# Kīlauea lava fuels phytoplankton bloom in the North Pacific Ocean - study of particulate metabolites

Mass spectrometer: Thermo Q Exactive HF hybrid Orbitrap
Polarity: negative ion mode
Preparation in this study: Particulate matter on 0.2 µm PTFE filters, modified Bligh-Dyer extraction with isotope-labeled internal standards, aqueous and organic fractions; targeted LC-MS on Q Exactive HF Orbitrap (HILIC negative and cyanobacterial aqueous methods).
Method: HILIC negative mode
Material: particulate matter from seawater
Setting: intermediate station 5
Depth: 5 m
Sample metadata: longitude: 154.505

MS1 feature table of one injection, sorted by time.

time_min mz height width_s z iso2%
16.56 161.9794 6.6e4 13 - -
16.57 118.9258 1.7e5 23 - -
16.57 60.9788 1.1e5 32 - -
16.57 195.9055 1.1e5 40 - -
16.57 84.0079 7.5e4 10 - -
16.57 109.9410 4.6e4 11 - -
16.59 99.9246 3.2e5 60 - -
16.59 165.0187 6.4e4 17 - -
16.60 227.7466 1.2e5 20 - -
16.60 174.9406 8.1e4 47 - -
16.60 162.9761 6.6e4 7 - -
16.60 212.8344 5.4e4 11 - -
16.62 61.0165 1.1e5 11 - -
16.62 93.9595 7.7e4 10 - -
16.62 85.0283 6.9e4 24 - -
16.63 61.0098 1.2e5 19 - -
16.65 270.0661 8.8e4 30 - -
16.66 60.8695 3.6e5 8 - -
16.66 155.9996 2.1e5 98 - -
16.69 132.0558 2.2e5 4 - -
16.69 91.0290 1.8e5 4 - -
16.69 207.9531 8.4e4 18 - -
16.73 61.0269 1.8e5 9 - -
16.73 98.0236 1.0e5 41 - -
16.73 86.0236 7.1e4 10 - -
16.74 227.7472 1.4e5 30 - -
16.74 157.9970 5.3e4 7 - -
16.79 216.8968 3.3e5 10 - -
16.79 161.9794 8.3e4 6 - -
16.80 152.9469 7.9e4 16 - -
16.80 88.0029 5.6e4 9 - -
16.82 61.0079 1.1e5 26 - -
16.83 214.0816 2.6e5 9 - -
16.83 117.0183 7.1e4 20 - -
16.86 61.0032 1.5e5 9 - -
16.88 156.9957 7.8e4 10 - -
16.88 199.1698 6.6e4 16 - -
16.91 91.0290 2.3e5 6 - -
16.91 61.0269 1.8e5 44 - -
16.91 256.2364 7.3e4 19 - -
16.91 560.8761 6.7e4 6 - -
16.93 240.8708 7.7e4 6 - -
16.93 164.9386 7.6e4 17 - -
16.94 60.9741 9.9e4 27 - -
16.96 127.8963 1.8e5 37 - -
16.96 60.9572 1.7e5 8 - -
16.97 132.8669 1.2e5 27 - -
16.97 96.9763 1.0e5 19 - -
16.99 214.8325 1.2e5 40 - -
16.99 136.9787 6.8e4 5 - -
17.00 162.9760 9.4e4 19 - -
17.00 87.0076 8.8e4 18 - -
17.00 129.0547 8.1e4 15 - -
17.02 136.0508 3.3e5 7 - -
17.02 120.0557 3.0e5 6 - -
17.02 130.0402 2.4e5 6 - -
17.02 123.0554 2.1e5 7 - -
17.03 60.9788 1.2e5 27 - -
17.03 171.1384 1.1e5 12 - -
17.05 61.0088 8.4e4 22 - -
17.06 61.0358 2.1e5 5 - -
17.09 212.8344 9.2e4 24 - -
17.11 350.8676 1.0e5 28 - -
17.11 109.9410 8.0e4 28 - -
17.11 93.9595 5.8e4 17 - -
17.12 134.8642 8.7e4 27 - -
17.12 157.0116 6.9e4 7 - -
17.14 348.8699 3.6e5 32 - -
17.16 61.0054 8.8e4 9 - -
17.19 132.0557 1.9e5 6 - -
17.19 120.0557 1.2e5 4 - -
17.19 145.0511 1.1e5 4 - -
17.19 162.9761 8.5e4 12 - -
17.19 161.9793 7.9e4 20 - -
17.19 118.0402 6.7e4 4 - -
17.19 84.0079 6.5e4 6 - -
17.20 560.8759 7.4e4 16 - -
17.22 60.9669 1.2e5 6 - -
17.22 152.9469 7.1e4 23 - -
17.23 61.0360 1.5e5 9 - -
17.23 268.8990 8.9e4 35 - -
17.23 166.9272 7.6e4 11 - -
17.25 256.2364 8.0e4 9 - -
17.25 212.8720 6.6e4 8 - -
17.28 61.0035 1.5e5 28 - -
17.29 129.0911 8.7e4 26 - -
17.29 154.9054 8.4e4 6 - -
17.31 270.0659 9.6e4 19 - -
17.32 109.9410 6.0e4 6 - -
17.35 165.0186 2.0e5 13 - -
17.37 209.0087 2.4e5 9 - -
17.37 61.0273 1.7e5 10 - -
17.37 89.0232 1.0e5 25 - -
17.37 100.9248 9.5e4 11 - -
17.37 283.6296 7.8e4 91 - -
17.39 143.9148 2.4e5 17 - -
17.39 195.9054 2.2e5 15 - -
17.39 192.9109 1.0e5 8 - -
17.40 214.0809 2.5e5 21 - -
17.40 227.7434 1.3e5 54 - -
17.40 268.8988 8.3e4 4 - -
17.40 98.0236 8.1e4 17 - -
17.42 118.9258 2.9e5 11 - -
17.42 136.8908 2.5e5 11 - -
17.42 121.0285 2.0e5 29 - -
17.42 272.8837 8.7e4 7 - -
17.43 216.8535 1.1e5 7 - -
17.43 135.8939 7.3e4 10 - -
17.45 283.6372 9.3e4 378 - -
17.45 118.9317 7.0e4 11 - -
17.46 61.0093 1.1e5 14 - -
17.48 316.8907 1.0e5 14 - -
17.48 264.9432 5.5e4 7 - -
17.49 212.8721 6.3e4 18 - -
17.51 107.0352 3.5e5 6 - -
17.51 109.0397 3.2e5 6 - -
17.51 61.0168 1.7e5 9 - -
17.51 60.9573 1.6e5 14 - -
17.51 134.9597 1.2e5 48 - -
17.52 60.9670 1.4e5 33 - -
17.55 118.0404 5.1e4 8 - -
17.57 60.9791 1.2e5 20 - -
17.57 190.9183 6.8e4 6 - -
17.58 214.0806 2.6e5 44 - -
17.58 60.9567 1.9e5 61 - -
17.62 164.9387 1.1e5 24 - -
17.62 96.9763 8.0e4 40 - -
17.62 268.8989 7.3e4 17 - -
17.62 211.2823 6.8e4 17 - -
17.63 174.9405 1.2e5 38 - -
17.65 61.0274 1.5e5 11 - -
17.68 98.9656 1.7e5 10 - -
17.68 140.9646 9.3e4 74 - -
17.68 107.9332 5.3e4 7 - -
17.69 111.0189 6.3e4 16 - -
17.71 112.9362 3.3e5 10 - -
17.71 162.9760 9.6e4 28 - -
17.71 157.9971 6.1e4 6 - -
17.72 61.0269 2.0e5 25 - -
17.72 92.0494 1.6e5 15 - -
17.75 60.8696 3.5e5 5 - -
17.75 120.9538 8.8e4 9 - -
17.75 87.0076 6.1e4 15 - -
17.78 60.9475 2.1e5 14 - -
17.78 61.0359 1.4e5 9 - -
17.78 150.9497 1.1e5 38 - -
17.78 132.8669 6.0e4 6 - -
17.80 215.0740 3.1e5 300 - -
17.80 173.1038 2.7e5 21 - -
17.80 98.9657 1.9e5 12 - -
17.80 237.1246 1.1e5 93 - -
17.80 227.7462 1.1e5 24 - -
17.80 171.1384 9.4e4 31 - -
17.80 98.0236 8.3e4 26 - -
17.80 84.0079 7.2e4 7 - -
17.81 109.0397 3.0e5 6 - -
17.81 132.0558 1.5e5 13 - -
17.86 210.9081 9.7e4 18 - -
17.86 256.2363 7.5e4 7 - -
17.86 193.9728 6.5e4 9 - -
17.86 121.0508 5.8e4 9 - -
17.88 131.0816 1.2e5 19 - -
17.88 101.0233 1.1e5 44 - -
17.88 157.9972 6.9e4 6 - -
17.89 60.9736 1.1e5 41 - -
17.89 129.0911 1.1e5 57 - -
17.91 117.9277 1.9e5 27 - -
17.91 134.8937 8.0e4 7 - -
17.92 107.0352 3.1e5 6 - -
17.92 92.0243 1.2e5 9 - -
17.92 61.0092 8.8e4 14 - -
17.95 212.8345 1.1e5 60 - -
17.97 195.9311 5.4e4 9 - -
17.98 98.9656 1.5e5 8 - -
18.00 227.7428 1.2e5 21 - -
18.00 264.9433 6.4e4 14 - -
18.01 61.0033 2.1e5 7 - -
18.01 207.9530 1.1e5 69 - -
18.01 89.0232 1.0e5 21 - -
18.01 117.0183 7.0e4 22 - -
18.03 164.9388 8.4e4 17 - -
18.04 138.0188 7.3e4 11 - -
18.04 133.0173 6.0e4 6 - -
18.06 152.9469 6.7e4 7 - -
18.06 218.9697 6.5e4 6 - -
18.08 145.0511 1.5e5 5 - -
18.08 68.0129 1.2e5 4 - -
18.11 132.0557 1.6e5 8 - -
18.11 91.0290 1.2e5 6 - -
18.11 193.9729 6.4e4 14 - -
18.11 82.0286 5.6e4 6 - -
18.12 107.0352 2.2e5 11 - -
18.14 214.0806 2.2e5 24 - -
18.14 61.0269 1.9e5 29 - -
18.14 61.0169 1.7e5 12 - -
18.14 61.0096 1.5e5 47 - -
18.14 132.8669 1.1e5 20 - -
18.15 60.9671 1.2e5 5 - -
18.15 61.0091 1.1e5 10 - -
18.15 164.9345 9.3e4 9 - -
18.20 60.9475 2.1e5 47 - -
18.21 60.9742 1.3e5 36 - -
18.21 171.1385 1.1e5 5 - -
18.23 60.9792 1.3e5 10 - -
18.23 207.9531 1.2e5 80 - -
18.24 61.0358 1.9e5 6 - -
18.24 60.9763 9.0e4 8 - -
18.27 138.0188 1.0e5 9 - -
18.27 96.9763 9.5e4 6 - -
18.27 61.0059 9.2e4 10 - -
18.29 61.0273 1.9e5 15 - -
18.29 61.0094 1.1e5 20 - -
18.29 228.0700 1.0e5 121 - -
18.29 76.9968 8.7e4 20 - -
18.32 227.7452 1.2e5 34 - -
18.35 162.9761 1.3e5 86 - -
18.35 152.9470 5.8e4 7 - -
18.37 61.0359 1.8e5 29 - -
18.37 112.9845 6.8e4 13 - -
18.37 210.9078 5.8e4 6 - -
18.38 172.9763 9.4e4 17 - -
18.38 117.0182 7.1e4 5 - -
18.40 87.0076 9.1e4 24 - -
18.41 138.9368 1.0e5 8 - -
18.41 98.0236 7.8e4 19 - -
18.43 61.0271 2.0e5 11 - -
18.43 61.0036 9.3e4 6 - -
18.44 91.0290 2.1e5 17 - -
18.44 145.0511 2.1e5 14 - -
18.44 132.0558 1.7e5 13 - -
18.44 131.0353 1.4e5 6 - -
18.44 270.0661 1.1e5 23 - -
18.44 120.0558 9.8e4 6 - -
18.44 124.0506 7.9e4 11 - -
18.44 81.0446 7.3e4 7 - -
18.44 143.9147 6.3e4 9 - -
18.44 164.9343 5.6e4 11 - -
18.46 101.0597 1.3e5 8 - -
18.46 138.0188 9.0e4 61 - -
18.47 135.9817 1.2e5 36 - -
18.47 350.8674 6.0e4 5 - -
18.49 227.7409 1.5e5 15 - -
18.49 60.8719 9.5e4 6 - -
18.49 89.0232 8.2e4 33 - -
18.50 210.9079 7.6e4 6 - -
18.50 264.9430 6.2e4 19 - -
18.52 117.0183 6.7e4 7 - -
18.54 107.0352 3.0e5 6 - -
18.54 61.0267 1.8e5 4 - -
18.54 60.9666 9.4e4 6 - -
18.55 214.8323 1.3e5 7 - -
18.60 60.9740 1.2e5 52 - -
18.61 61.0091 1.1e5 23 - -
18.63 174.9405 1.1e5 40 - -
18.64 61.0169 1.8e5 27 - -
18.64 98.9657 1.6e5 36 - -
18.66 114.9351 3.5e5 12 - -
18.67 99.0189 8.1e4 11 - -
18.67 193.9728 7.6e4 19 - -
18.67 87.0076 6.2e4 8 - -
18.70 60.9744 1.2e5 14 - -
18.70 222.9300 9.2e4 21 - -
18.70 560.8767 9.1e4 4 - -
18.72 60.9669 9.6e4 13 - -
18.72 82.0287 8.6e4 6 - -
18.73 145.0511 1.4e5 6 - -
18.73 121.0509 1.1e5 6 - -
18.73 136.0507 8.0e4 6 - -
18.75 94.9631 1.0e5 63 - -
18.75 171.1383 9.5e4 28 - -
18.77 114.9352 3.5e5 15 - -
18.77 214.0805 2.3e5 67 - -
18.78 264.9431 1.0e5 14 - -
18.83 218.9696 1.0e5 41 - -
18.83 270.0662 9.2e4 13 - -
18.84 108.9364 9.4e4 9 - -
18.84 312.8971 7.5e4 6 - -
18.86 283.6295 6.9e4 6 - -
18.87 348.8700 3.2e5 208 - -
18.87 118.9411 1.5e5 13 - -
18.87 156.9957 6.4e4 13 - -
18.90 138.9312 1.2e5 6 - -
18.92 121.0509 3.4e5 6 - -
18.92 91.0290 2.7e5 6 - -
18.92 214.0814 2.4e5 12 - -
18.92 148.0508 2.2e5 13 - -
18.92 120.0557 1.8e5 10 - -
18.92 61.0168 1.3e5 4 - -
18.92 123.0554 9.4e4 10 - -
18.92 263.9119 7.8e4 14 - -
18.93 158.9246 1.4e5 15 - -
18.93 61.0036 1.3e5 9 - -
18.93 60.9667 1.2e5 27 - -
18.93 98.0236 9.3e4 26 - -
18.95 82.0287 1.4e5 17 - -
18.95 99.9247 1.1e5 9 - -
18.95 129.0547 7.4e4 32 - -
18.96 98.9548 1.0e5 24 - -
18.96 96.9763 9.7e4 23 - -
18.96 164.9387 8.7e4 21 - -
18.96 157.0116 6.7e4 8 - -
18.96 133.0173 5.6e4 8 - -
18.98 111.0189 6.5e4 15 - -
19.00 114.9352 3.2e5 9 - -
19.01 145.0511 2.9e5 6 - -
19.01 68.0129 2.2e5 6 - -
19.01 65.0132 2.2e5 5 - -
19.01 122.0349 2.0e5 6 - -
19.01 136.0507 1.6e5 6 - -
19.01 163.0618 1.3e5 13 - -
19.01 81.0446 1.2e5 14 - -
19.01 159.0668 1.2e5 5 - -
19.01 105.0446 1.2e5 8 - -
19.01 108.0192 8.2e4 6 - -
19.01 82.0399 8.1e4 11 - -
19.03 129.0911 9.6e4 25 - -
19.03 184.9374 6.7e4 20 - -
19.04 60.9790 1.1e5 17 - -
19.06 61.0269 1.8e5 20 - -
19.06 250.9225 9.0e4 9 - -
19.06 108.9363 6.8e4 7 - -
19.07 143.9146 4.6e4 14 - -
19.09 61.0093 1.1e5 23 - -
19.09 211.2822 4.7e4 6 - -
19.10 60.9566 1.7e5 17 - -
19.10 115.0390 1.5e5 8 - -
19.12 61.0041 1.1e5 8 - -
19.12 194.9054 1.0e5 18 - -
19.12 76.9968 6.6e4 12 - -
19.15 114.9351 3.2e5 5 - -
19.15 61.0037 1.3e5 17 - -
19.16 60.9794 1.3e5 8 - -
19.16 222.9298 9.1e4 32 - -
19.16 171.1383 8.0e4 19 - -
19.18 560.8764 9.1e4 13 - -
19.19 61.0358 1.4e5 17 - -
19.19 228.0699 9.6e4 28 - -
19.19 348.8810 8.5e4 18 - -
19.21 112.9846 5.9e4 10 - -
19.24 114.9351 3.6e5 6 - -
19.24 61.0087 1.2e5 20 - -
19.27 214.0812 1.9e5 7 - -
19.27 150.9496 1.1e5 50 - -
19.29 312.8972 7.4e4 12 - -
19.30 192.9719 2.6e5 177 - -
19.32 136.9785 6.9e4 6 - -
19.36 61.0269 1.9e5 41 - -
19.36 148.0508 1.0e5 6 - -
19.41 227.7412 1.4e5 49 - -
19.42 191.9752 2.3e5 37 - -
19.42 60.9787 1.1e5 14 - -
19.42 61.0362 8.6e4 7 - -
19.42 190.9182 8.1e4 16 - -
19.42 212.8719 6.0e4 13 - -
19.44 98.9547 7.1e4 8 - -
19.44 129.0546 5.6e4 12 - -
19.46 61.0096 1.2e5 6 - -
19.46 109.9410 9.3e4 45 - -
19.46 150.9495 8.1e4 6 - -
19.47 98.9657 1.2e5 13 - -
19.47 250.9630 7.7e4 12 - -
19.47 193.9729 7.6e4 44 - -
19.49 218.9696 8.8e4 33 - -
19.50 121.0509 2.3e5 5 - -
19.50 105.0447 2.3e5 7 - -
19.50 145.0511 2.2e5 6 - -
19.50 92.0242 2.1e5 7 - -
19.50 68.0129 1.5e5 7 - -
19.50 82.0286 1.1e5 6 - -
19.50 87.0076 7.9e4 10 - -
19.50 222.9298 6.8e4 11 - -
19.52 60.9749 9.5e4 11 - -
19.53 60.9568 2.1e5 31 - -
19.53 311.8974 7.9e4 8 - -
19.53 89.0232 6.7e4 4 - -
19.55 270.0660 9.8e4 16 - -
19.55 120.9538 7.6e4 8 - -
19.56 234.9473 8.3e4 23 - -
19.56 108.9363 7.5e4 5 - -
19.56 283.6296 6.8e4 21 - -
19.58 318.8585 9.5e4 16 - -
19.59 60.9475 2.3e5 19 - -
19.59 305.8971 7.0e4 5 - -
19.59 184.9375 6.8e4 13 - -
19.59 96.9763 6.7e4 5 - -
19.61 136.9785 6.0e4 6 - -
19.62 157.0512 1.1e5 19 - -
19.64 61.0169 2.2e5 17 - -
19.64 60.9664 1.2e5 17 - -
19.64 237.1246 1.0e5 28 - -
19.64 264.9433 1.0e5 38 - -
19.64 178.9148 8.1e4 10 - -
19.65 190.9183 7.2e4 17 - -
19.67 107.9331 1.2e5 59 - -
19.67 111.0189 8.0e4 14 - -
19.67 150.9496 6.3e4 16 - -
19.68 270.0660 7.0e4 7 - -
19.70 194.9054 1.2e5 36 - -
19.72 212.8345 7.3e4 11 - -
19.73 131.0354 1.9e5 15 - -
